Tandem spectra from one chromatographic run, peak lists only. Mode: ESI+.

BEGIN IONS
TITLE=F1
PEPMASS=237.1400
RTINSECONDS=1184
207.114 100
192.091 73
165.068 42
191.082 34
193.095 34
178.080 27
179.083 22
178.071 18
180.086 17
191.090 16
91.052 16
166.079 13
156.089 13
193.105 13
153.069 11
208.125 11
194.101 11
115.053 10
153.060 10
167.087 9
208.117 9
116.063 8
END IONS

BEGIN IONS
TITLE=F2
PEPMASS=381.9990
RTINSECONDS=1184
144.947 100
145.955 77
192.027 56
88.018 50
173.988 48
197.988 46
177.926 45
173.960 39
166.011 37
143.937 35
201.129 31
169.954 30
173.967 30
171.973 30
185.988 29
162.902 26
197.128 24
157.100 24
147.945 23
155.944 23
186.995 22
178.940 21
END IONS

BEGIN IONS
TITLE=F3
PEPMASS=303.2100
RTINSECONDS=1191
257.224 100
201.161 71
173.130 13
258.227 10
159.114 8
145.100 7
202.165 6
147.115 6
187.145 5
175.146 4
END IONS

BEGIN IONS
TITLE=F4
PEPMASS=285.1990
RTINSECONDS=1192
153.067 100
167.083 58
143.085 57
145.096 56
155.082 36
141.067 33
168.090 28
157.099 28
165.069 26
154.077 21
159.112 20
152.059 20
181.103 17
143.075 16
128.064 15
156.090 14
182.105 14
180.092 13
173.132 13
227.141 12
103.049 11
141.074 11
END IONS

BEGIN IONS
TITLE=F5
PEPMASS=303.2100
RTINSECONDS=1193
257.224 100
285.219 17
258.227 10
201.161 7
179.104 3
END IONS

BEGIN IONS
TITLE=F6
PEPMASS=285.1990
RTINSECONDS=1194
145.101 100
201.161 51
145.094 42
169.099 39
155.085 38
141.067 35
173.131 33
155.077 32
159.114 31
142.078 31
143.082 31
183.114 27
117.069 26
202.166 25
168.092 22
128.062 22
201.170 21
147.114 19
154.074 19
154.066 17
91.052 16
159.106 16
END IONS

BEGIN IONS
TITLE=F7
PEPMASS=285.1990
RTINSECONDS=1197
243.172 100
267.208 22
187.146 17
244.175 8
225.161 6
268.211 3
END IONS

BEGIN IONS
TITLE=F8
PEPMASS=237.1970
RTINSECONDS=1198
157.102 100
207.109 81
207.118 32
185.131 30
209.138 29
166.060 26
112.082 25
135.116 25
171.108 25
208.107 25
181.161 24
195.115 22
107.083 21
223.105 21
192.086 21
153.117 20
182.105 19
208.121 18
183.112 17
221.129 17
199.150 17
156.886 16
END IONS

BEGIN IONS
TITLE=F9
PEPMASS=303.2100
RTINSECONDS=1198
173.130 100
159.115 45
188.142 31
172.859 27
201.160 26
145.105 25
145.093 24
145.100 22
147.112 22
143.086 21
187.145 17
148.119 16
227.176 14
186.135 13
161.129 13
171.110 13
257.222 11
174.149 11
201.169 10
147.119 10
174.140 9
202.153 9
END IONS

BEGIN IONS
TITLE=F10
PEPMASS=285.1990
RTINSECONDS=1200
243.172 100
267.208 26
187.145 17
244.175 10
225.160 7
268.210 5
145.099 4
END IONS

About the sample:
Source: Swietenia macrophylla
MS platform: Xevo G2-S QTof
Material: leaves
Method: UPLC Xevo G2-S QTof, ESI positive, DDA, BEH C18
Extract: dichloromethane extract, C18 SPE cleaned
Project: Propagating annotations of molecular networks using isolated standard: The case study of the Swietenia macrophylla
Keywords: phragmalin, limonoids
